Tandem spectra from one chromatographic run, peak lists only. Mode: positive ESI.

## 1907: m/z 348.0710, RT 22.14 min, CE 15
136.0626/100 204.8319/46 205.8358/12 206.9066/14 214.8277/11 222.8458/17 231.1368/13 240.8556/16 248.8305/11 249.8322/27
256.8542/11 257.3168/12 265.8288/26 266.8363/20 271.8402/18 274.8427/13 275.8264/13 275.8386/10 286.8452/10 289.8513/11
295.8615/15 311.8414/17

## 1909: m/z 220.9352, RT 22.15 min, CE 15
119.0225/28 123.0456/34 127.0554/24 128.0168/95 131.9144/33 132.9033/69 133.9090/31 133.9165/43 151.9230/76 154.0687/26
172.1177/36 175.9121/55 176.9802/31 178.1219/24 204.0568/100 204.8275/52

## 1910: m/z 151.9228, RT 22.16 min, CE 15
109.3115/56 115.5284/100

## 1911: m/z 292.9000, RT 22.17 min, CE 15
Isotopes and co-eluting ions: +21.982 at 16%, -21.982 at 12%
112.8395/64 116.9308/54 126.9484/60 149.0648/91 169.8602/64 187.8798/49 191.8406/44 195.8574/42 199.0356/49 204.8296/47
209.8712/100 210.8708/64 216.1861/67 216.8378/49 217.0884/51 225.8919/78 234.9024/42 236.8261/58 237.9077/71 249.8733/53
256.9916/44 277.8189/64

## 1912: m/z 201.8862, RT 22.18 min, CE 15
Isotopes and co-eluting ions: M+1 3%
116.9092/44 126.9794/64 130.9269/100

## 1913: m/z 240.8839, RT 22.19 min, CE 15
131.8627/89 133.9116/100 136.8767/89 136.9064/56 141.9237/66 149.9059/74 155.8567/74 172.8623/67 179.0623/70 180.9543/78
187.9262/59 198.9350/56 199.9623/74 206.9310/93 223.8932/56

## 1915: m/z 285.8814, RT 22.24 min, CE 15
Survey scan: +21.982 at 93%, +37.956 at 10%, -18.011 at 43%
118.9201/23 156.9609/13 166.9107/17 178.9073/15 192.8680/36 192.8741/44 193.2222/15 198.8722/12 209.8711/100 209.8781/18
211.8939/18 214.0435/19 220.8760/21 227.8831/58 228.8988/13 229.8790/28 230.8804/17 241.8638/14 249.8229/38 250.8967/28
250.9037/61 254.9236/14

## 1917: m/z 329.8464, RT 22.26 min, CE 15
125.9629/49 136.0368/43 190.8526/43 196.8494/61 198.8691/84 199.8334/98 200.8316/88 203.8511/45 214.9150/65 215.8777/65
219.8415/71 232.8323/100 233.8254/43 246.8381/61 249.8344/59 253.8333/53 262.8397/41 269.8477/98 286.8847/49 287.8566/49
288.8544/68 288.8621/71

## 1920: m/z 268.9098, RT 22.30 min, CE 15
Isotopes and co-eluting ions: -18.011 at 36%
122.9542/23 140.9619/70 141.9604/35 147.8510/28 159.0757/50 168.0836/76 171.8613/62 176.8937/24 178.9081/39 180.9225/100
186.1242/32 205.8610/26 206.9046/24 209.8725/70 210.8802/57 212.8699/56 212.8813/24 212.9451/26 232.8631/34 240.8577/28
255.7276/28 266.0670/30

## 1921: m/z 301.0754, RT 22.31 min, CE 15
130.9338/21 133.1009/27 133.1248/33 138.9169/25 144.8634/25 167.9286/21 172.8637/35 193.8710/26 194.8735/26 207.8838/20
209.8714/100 210.8755/20 211.8494/21 212.8431/22 212.8745/26 213.8678/19 215.8925/19 229.8521/29 237.8934/22 245.8365/20
256.8816/31 265.8288/22

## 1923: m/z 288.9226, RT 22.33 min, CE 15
142.8720/43 150.9115/23 159.8879/35 172.8621/100 174.8978/43 191.0813/24 192.8680/25 198.8752/38 209.8721/31 211.8716/41
211.9065/25 212.8672/49 214.0791/45 219.9380/24 221.9572/35 229.8774/67 231.8610/25 232.0209/70 232.8308/26 249.8274/25
251.8294/24 272.1660/29

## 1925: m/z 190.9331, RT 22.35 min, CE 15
107.0514/21 116.9334/26 117.1156/16 132.9050/100 133.8547/16 133.8972/39 133.9551/22 134.8931/55 134.8996/22 134.9058/23
135.0399/35 135.0450/30 137.0977/19 148.9185/17 150.9113/43 150.9166/70 152.9102/36 157.9949/20 167.9175/27 168.9286/18
170.9300/20

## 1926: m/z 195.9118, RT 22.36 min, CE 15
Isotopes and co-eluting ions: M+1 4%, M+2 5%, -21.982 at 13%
132.9068/43 138.9614/74 139.9510/71 150.9152/100 151.0836/46 156.8912/91 156.9636/56 165.8313/46 180.9051/51

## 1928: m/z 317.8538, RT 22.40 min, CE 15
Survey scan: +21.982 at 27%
119.0213/33 120.9990/100 155.8214/35 171.0954/42 193.8497/33 198.8275/30 199.7940/32 199.8794/32 211.8528/42 214.8664/32
215.8160/32 230.8805/50 233.8292/41 233.8354/76 240.8826/27 250.8214/28 255.8150/42 256.9461/35 257.8368/42 258.8159/35
265.0340/43 286.9412/78

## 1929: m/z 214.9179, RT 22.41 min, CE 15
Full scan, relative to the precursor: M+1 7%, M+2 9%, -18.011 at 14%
134.9032/32 178.8957/100

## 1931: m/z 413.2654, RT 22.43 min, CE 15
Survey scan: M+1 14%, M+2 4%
209.0959/50 212.8591/67 213.8324/77 213.8739/48 218.8748/77 222.8446/62 244.0690/58 244.7991/67 248.8093/60 256.8457/77
256.8541/77 279.2277/58 280.7629/62 280.8700/62 283.8181/58 285.7839/81 286.0295/81 311.7378/50 316.0652/92 325.8094/48
344.8148/48 355.8103/100

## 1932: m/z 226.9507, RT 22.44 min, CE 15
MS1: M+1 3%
122.9333/38 140.9112/22 148.9068/25 149.9074/22 151.9227/26 160.8828/20 167.9152/100 168.9290/22 176.8958/28 182.0295/55

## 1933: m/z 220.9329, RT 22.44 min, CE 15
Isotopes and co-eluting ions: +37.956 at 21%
103.0534/29 132.9058/35 133.9105/100 134.9123/47 150.9165/27 151.9214/37 165.9226/26 167.8977/37 168.9278/37 174.9357/40
179.9095/64 207.0325/29

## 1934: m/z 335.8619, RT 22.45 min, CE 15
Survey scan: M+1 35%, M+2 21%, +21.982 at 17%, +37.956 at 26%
138.9157/56 144.9312/39 164.9297/39 171.8406/49 189.8700/100 189.9608/48 196.8831/37 196.9470/51 205.8438/75 206.9081/39
230.9037/46 233.8509/38 258.8420/79 261.8035/38 269.8448/41 271.8410/46 274.8437/49 278.8351/77 280.3209/48 285.8084/46
299.8440/41 300.8066/38

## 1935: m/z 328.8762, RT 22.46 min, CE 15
105.0695/35 116.9322/20 120.9503/23 191.8313/20 196.8893/20 200.8403/19 204.8309/19 212.8718/26 222.8323/24 222.8801/26
249.2062/23 249.8340/100 251.8318/30 251.8712/31 265.8492/23 271.8337/42 282.3359/32 287.8481/77 287.8688/30 288.8617/26
293.8276/23 322.8125/26

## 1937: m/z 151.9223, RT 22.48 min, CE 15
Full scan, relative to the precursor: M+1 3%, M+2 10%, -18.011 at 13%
111.3590/47 113.9614/56 114.5327/33 116.4486/82 119.9425/33 125.5138/47 134.2494/100

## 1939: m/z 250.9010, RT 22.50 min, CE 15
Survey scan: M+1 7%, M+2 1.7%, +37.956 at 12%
116.9106/19 127.8907/31 128.8726/14 128.9123/20 133.9135/100 149.9038/18 149.9112/41 150.9113/31 151.8645/15 164.9067/19
169.8600/19 177.9046/18 186.8812/16 190.0762/27 192.8681/22 194.0821/28 194.1054/33 194.9055/14 194.9162/26 199.9345/16
219.0833/24 237.1621/39

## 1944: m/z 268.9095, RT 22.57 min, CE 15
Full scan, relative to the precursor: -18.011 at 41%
102.9249/46 118.9206/63 131.9740/80 141.8379/40 160.9213/65 164.9261/69 171.8616/69 182.9320/49 188.9118/41 204.8776/47
208.9381/39 209.8751/100 210.8834/73 210.8978/61 212.8822/45 217.9382/37 227.8914/61 240.9310/33 248.8994/45 250.1291/51
254.9069/65 264.9059/80

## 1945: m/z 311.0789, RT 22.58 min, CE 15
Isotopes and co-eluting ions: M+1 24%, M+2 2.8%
118.9188/12 141.1187/10 170.1288/10 171.8570/13 207.8500/11 209.8735/100 210.8691/29 210.8733/11 211.8702/35 211.8797/17
212.8750/17 227.8846/28 228.8859/18 229.8791/25 247.9002/15 250.8978/19 255.8790/16 269.9112/11 270.9085/18 276.8218/10
284.6913/18 297.8404/15

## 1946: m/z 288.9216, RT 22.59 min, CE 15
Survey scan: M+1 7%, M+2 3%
116.9302/43 132.8993/51 133.0203/35 172.8613/60 186.8661/32 188.8440/35 192.8690/74 193.8723/81 203.2452/32 203.9231/62
206.1011/44 210.8719/100 211.8685/32 211.8804/68 212.8699/83 214.8846/47 229.8703/40 230.8842/44 232.8281/60 232.8331/62
247.8849/35 273.8712/44

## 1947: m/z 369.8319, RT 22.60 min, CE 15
114.0389/64 158.9274/35 177.8764/36 189.0544/36 190.8470/55 192.8898/35 211.8598/62 212.0539/58 220.9247/42 232.8726/36
235.7947/35 249.8347/44 252.8411/36 260.9216/38 265.0221/38 265.8636/55 266.8338/36 269.1909/36 282.1232/60 290.8848/40
309.7996/100 318.8353/51

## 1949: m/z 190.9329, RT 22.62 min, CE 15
107.0482/39 126.0961/81 130.8951/17 130.9111/23 132.9037/58 133.9040/33 134.8933/42 135.0437/60 139.1296/28 147.0530/17
150.9164/100 152.9158/34 162.9120/30

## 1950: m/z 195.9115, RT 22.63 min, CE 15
118.9194/54 120.9520/100 133.9084/39 135.8991/49 140.8972/34 148.9080/39 187.0396/47

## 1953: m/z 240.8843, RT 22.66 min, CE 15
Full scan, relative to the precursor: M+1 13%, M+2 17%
128.9091/67 132.9043/60 133.9064/47 141.9199/88 149.9101/100 155.8558/64 166.9567/58 176.9100/76 178.9315/85 188.9575/55
197.0815/73 205.8862/64 214.1266/67 224.9130/73

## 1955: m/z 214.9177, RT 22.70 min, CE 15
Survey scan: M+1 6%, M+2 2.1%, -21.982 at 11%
140.9189/100 150.1179/100

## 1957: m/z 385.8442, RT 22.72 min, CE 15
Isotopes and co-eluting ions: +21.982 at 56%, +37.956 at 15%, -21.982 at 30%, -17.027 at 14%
132.0511/78 160.9217/40 204.8369/55 214.8634/96 252.9059/55 254.8430/67 256.8429/36 257.8535/42 270.7286/44 279.8362/71
284.8411/84 294.8386/51 298.8086/45 304.7975/53 308.2666/56 309.2952/100 319.8128/64 323.8325/62 326.8008/78 327.7989/42
339.8363/44 344.7910/55

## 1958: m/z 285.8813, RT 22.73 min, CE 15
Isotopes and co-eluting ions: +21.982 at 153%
134.9403/10 178.8742/7 186.9082/10 188.8307/8 190.8761/10 192.8678/14 192.8741/7 193.8681/13 209.8751/100 210.8751/12
210.8841/7 211.2295/7 212.8706/9 213.2063/10 226.8765/7 227.8847/53 229.8728/11 245.8980/7 246.8965/8 247.0889/24
250.9000/15 267.8424/10

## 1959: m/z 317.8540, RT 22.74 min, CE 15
128.9483/45 132.9016/37 133.1094/29 144.9312/39 163.1535/78 172.8671/39 180.8960/33 184.8908/55 186.8604/43 194.8288/29
202.8026/59 213.8822/61 214.8788/31 224.8566/41 232.8340/35 232.9434/37 233.8358/47 234.8391/53 251.8785/31 257.8163/100
258.8946/33 264.1240/33

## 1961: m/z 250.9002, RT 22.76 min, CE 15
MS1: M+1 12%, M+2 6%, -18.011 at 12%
114.8814/15 132.9038/21 133.9121/100 138.9032/15 150.0932/21 152.9062/16 169.0840/20 169.9370/22 184.9235/54 190.8532/18
194.9033/25 208.9430/15 214.9398/19

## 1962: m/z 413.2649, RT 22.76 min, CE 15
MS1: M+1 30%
164.9294/33 213.2593/32 219.8570/35 240.8880/51 245.8537/32 249.8086/61 261.7920/30 267.8106/64 278.8282/48 280.8526/33
302.1767/67 303.7781/41 306.7764/100 309.7903/38 311.8379/42 317.7863/32 333.7957/30 335.9647/35 336.7632/33 338.1906/41
352.8030/32 368.7713/35

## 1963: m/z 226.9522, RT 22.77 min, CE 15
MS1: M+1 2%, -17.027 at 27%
126.9015/26 132.9048/100 135.8712/18 136.9023/30 142.9057/17 142.9155/24 150.9171/19 152.9005/30 156.8926/61 167.9122/10
167.9171/38 169.9189/23 176.8993/18 192.9182/17 199.0843/24 208.9787/19

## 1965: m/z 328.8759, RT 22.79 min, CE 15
132.9030/50 197.8572/64 202.8316/70 208.8893/38 210.8725/52 215.8453/43 227.8420/43 228.8816/52 232.8283/89 240.2759/55
240.8680/38 242.8813/43 249.8300/61 256.8854/41 270.8425/45 271.8336/100 278.8546/39 289.8588/66 293.8313/45 307.8500/68
308.7927/39 312.3295/62

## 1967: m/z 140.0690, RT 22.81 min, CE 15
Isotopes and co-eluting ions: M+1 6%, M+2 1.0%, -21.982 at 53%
105.5261/38 112.6678/62 113.6467/69 114.7202/67 123.7868/100

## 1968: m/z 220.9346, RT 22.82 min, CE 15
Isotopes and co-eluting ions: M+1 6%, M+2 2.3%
104.9594/20 122.0687/22 128.1488/16 132.9041/100 133.9111/74 134.8950/12 134.9002/21 138.9634/23 148.9190/18 150.9139/51
150.9261/55 151.9241/17 159.9783/20 164.1094/24 180.9801/19 180.9966/23 191.0005/36 192.1796/33 198.2479/53 201.8803/21
203.8846/21 205.1014/27

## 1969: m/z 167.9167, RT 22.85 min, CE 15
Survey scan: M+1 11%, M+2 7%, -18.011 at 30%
157.9669/100

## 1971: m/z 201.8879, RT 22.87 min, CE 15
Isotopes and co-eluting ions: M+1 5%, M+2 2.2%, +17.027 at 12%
125.8891/100

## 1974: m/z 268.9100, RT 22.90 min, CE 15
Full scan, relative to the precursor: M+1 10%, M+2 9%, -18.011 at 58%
116.9488/52 127.8882/65 132.9013/56 150.9143/44 159.9448/38 162.8891/65 189.8689/75 192.8691/84 194.8764/57 206.8311/49
208.8885/44 209.8784/97 209.8879/100 210.8886/81 211.8812/38 225.0373/87 227.8855/91 230.8869/45 235.1172/40 250.8665/51
252.1107/70 254.8732/69

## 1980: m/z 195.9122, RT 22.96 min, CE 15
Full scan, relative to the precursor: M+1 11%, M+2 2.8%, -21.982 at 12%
120.9528/69 121.9585/47 128.0613/56 130.9038/83 138.9608/50 178.8752/100 184.9437/69

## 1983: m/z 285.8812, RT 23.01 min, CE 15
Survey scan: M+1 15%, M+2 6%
158.9248/13 165.9776/23 177.0880/13 192.8685/35 194.0216/16 194.9132/11 204.8306/12 209.8703/57 209.8759/100 210.1098/24
210.8743/77 211.8716/23 214.8789/16 227.8775/18 227.8880/31 227.9831/12 229.8781/24 231.1030/19 240.1730/19 244.9122/13
250.9031/28 251.9037/21

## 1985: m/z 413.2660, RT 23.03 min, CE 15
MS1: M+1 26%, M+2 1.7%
118.9236/58 124.1418/82 136.0611/73 187.0889/45 188.8914/43 222.9368/59 237.2408/61 277.7597/86 283.8133/69 301.1395/47
311.6912/71 318.8655/47 322.7902/55 324.7865/53 330.7811/86 351.0227/100 356.7509/61 357.7960/47 365.7558/45 370.7825/49
372.2764/61 394.7570/47

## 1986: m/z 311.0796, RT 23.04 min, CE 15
118.9641/10 155.0027/13 163.0340/14 180.8696/16 192.8711/12 209.8659/14 209.8742/100 210.8732/64 211.8433/11 211.8694/32
211.8901/10 227.8812/21 228.8858/18 228.8938/19 232.8385/12 249.8902/11 250.8902/13 250.9000/14 251.8941/10 261.8452/16
278.8327/17 282.8468/19

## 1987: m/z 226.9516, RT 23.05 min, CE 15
120.9270/64 132.9033/100 133.9102/30 134.9175/49 138.9138/34 150.0934/41 150.9164/43 151.9227/45 156.8853/41 171.8621/41
208.9408/30

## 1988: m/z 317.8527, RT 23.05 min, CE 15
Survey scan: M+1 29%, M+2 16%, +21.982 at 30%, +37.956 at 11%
100.1110/28 140.9179/58 157.8761/30 162.9395/28 167.8439/51 172.8607/79 179.9129/30 194.8368/53 208.8246/57 217.8857/68
233.8404/55 236.8566/40 250.9064/57 256.8310/100 258.8955/43 271.8625/45 273.8517/43 274.8110/43 279.8553/30 286.7935/34
292.8300/30 300.8408/34

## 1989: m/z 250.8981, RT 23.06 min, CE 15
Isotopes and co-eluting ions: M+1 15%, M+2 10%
116.9114/21 117.9056/37 119.9250/100 128.9086/39 133.9073/23 133.9136/50 133.9251/38 134.9404/30 144.9890/24 147.9244/34
150.9148/56 153.9309/26 164.9317/42 173.8714/30 181.9841/28 193.9108/26 195.8705/21 201.9320/33 216.8589/47 217.8655/25
239.7617/100

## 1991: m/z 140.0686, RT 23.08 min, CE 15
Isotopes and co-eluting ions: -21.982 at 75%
118.4160/100 133.5322/73 137.3296/41

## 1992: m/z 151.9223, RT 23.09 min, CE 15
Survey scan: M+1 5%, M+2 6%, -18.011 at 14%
116.9299/100 118.9194/44 126.1390/74 127.0737/43

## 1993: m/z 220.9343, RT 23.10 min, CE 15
113.9630/20 131.8984/36 132.9043/97 133.9132/100 149.9091/36 150.9179/22 151.9248/32 169.9372/72 174.9353/29 190.0769/67
195.0661/46 202.0438/26 204.0577/25 217.1938/28

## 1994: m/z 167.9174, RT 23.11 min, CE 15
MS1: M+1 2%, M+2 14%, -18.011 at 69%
115.0540/100 125.9504/60 141.0668/60

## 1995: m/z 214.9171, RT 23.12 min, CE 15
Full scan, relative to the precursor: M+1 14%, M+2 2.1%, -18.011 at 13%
110.9390/60 118.9227/28 123.8937/32 132.8996/29 132.9053/33 133.9139/42 139.8661/100 140.9184/28 175.1114/34 177.9265/31
195.9030/77 198.9019/28

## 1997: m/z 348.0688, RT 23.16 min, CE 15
136.0572/37 136.0621/25 147.9073/29 155.0038/23 181.0448/21 182.9314/22 189.0235/24 204.8247/26 204.8325/100 204.8397/45
211.8508/32 214.0758/68 233.8238/24 245.8392/22 248.8279/37 259.8029/29 271.8443/43 283.8410/23 293.8258/49 301.8511/37
308.8539/22 318.2384/34

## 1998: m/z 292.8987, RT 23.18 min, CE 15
106.0241/29 116.9337/35 120.0550/23 120.9509/25 132.9024/25 135.0497/25 152.9509/43 171.8629/25 202.8958/32 208.9102/33
209.8735/51 210.8778/61 214.8534/24 215.8722/28 218.0042/40 221.8691/29 233.8226/36 233.8344/36 236.8267/25 255.8772/100
271.8949/24 276.9057/25

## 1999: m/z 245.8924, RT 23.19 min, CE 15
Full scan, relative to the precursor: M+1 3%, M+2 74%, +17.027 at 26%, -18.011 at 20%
127.0862/69 127.8634/97 135.9225/72 139.9312/53 157.9595/59 168.9254/94 169.8840/56 172.0918/59 189.0698/100 191.0875/62
198.9292/44

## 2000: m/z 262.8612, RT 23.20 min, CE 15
112.9204/31 131.9258/42 133.9115/42 149.8743/33 156.8979/41 157.8984/42 176.8871/46 186.9365/29 189.8305/42 193.8649/29
197.8760/66 200.8866/100 201.8793/36 206.8688/36 208.8697/49 209.8721/85 209.8805/40 221.1261/35 229.8760/37 234.1911/69
245.9033/29 246.8997/29

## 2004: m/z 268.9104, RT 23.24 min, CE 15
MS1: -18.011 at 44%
110.9056/23 111.9046/61 116.9159/32 128.8744/23 132.9043/24 135.0013/35 141.0722/26 155.0092/24 156.8870/33 171.8552/50
192.8662/59 194.9247/38 199.9333/29 205.9090/49 206.8964/67 206.9436/37 207.8603/26 209.8750/37 210.8795/52 210.8879/100
229.0808/34 236.8698/26

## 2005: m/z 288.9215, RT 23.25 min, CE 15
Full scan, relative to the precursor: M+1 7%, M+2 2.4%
128.8938/38 172.8591/48 172.8654/73 180.8676/38 182.0932/58 191.9402/58 192.9804/44 193.8911/38 209.9324/84 210.8707/42
210.8781/62 211.8701/90 211.8833/44 211.8914/100 212.8709/43 229.8815/38 231.8746/78 231.9057/74 232.8270/78 233.8354/82
257.8746/46 273.8524/56

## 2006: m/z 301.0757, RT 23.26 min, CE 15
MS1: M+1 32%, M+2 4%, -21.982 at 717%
103.0536/31 144.8673/25 147.1180/36 158.9220/22 158.9771/24 186.9140/19 193.8819/43 196.8246/21 202.8741/23 204.8323/19
205.8298/45 205.8767/27 206.0137/19 209.8710/100 210.8798/27 213.8690/27 214.8814/18 215.0072/25 227.8855/36 236.1874/25
254.8509/28 281.0113/22

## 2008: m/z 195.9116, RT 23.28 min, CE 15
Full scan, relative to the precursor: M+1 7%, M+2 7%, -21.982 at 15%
120.9389/48 133.9084/42 138.8886/100 138.9638/96 194.0786/62

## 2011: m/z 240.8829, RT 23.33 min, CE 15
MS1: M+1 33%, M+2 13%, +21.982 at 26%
107.0473/64 118.9220/54 178.9283/100 195.8448/67 202.8503/38 212.9265/54

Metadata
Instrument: Waters SYNAPT G2-S
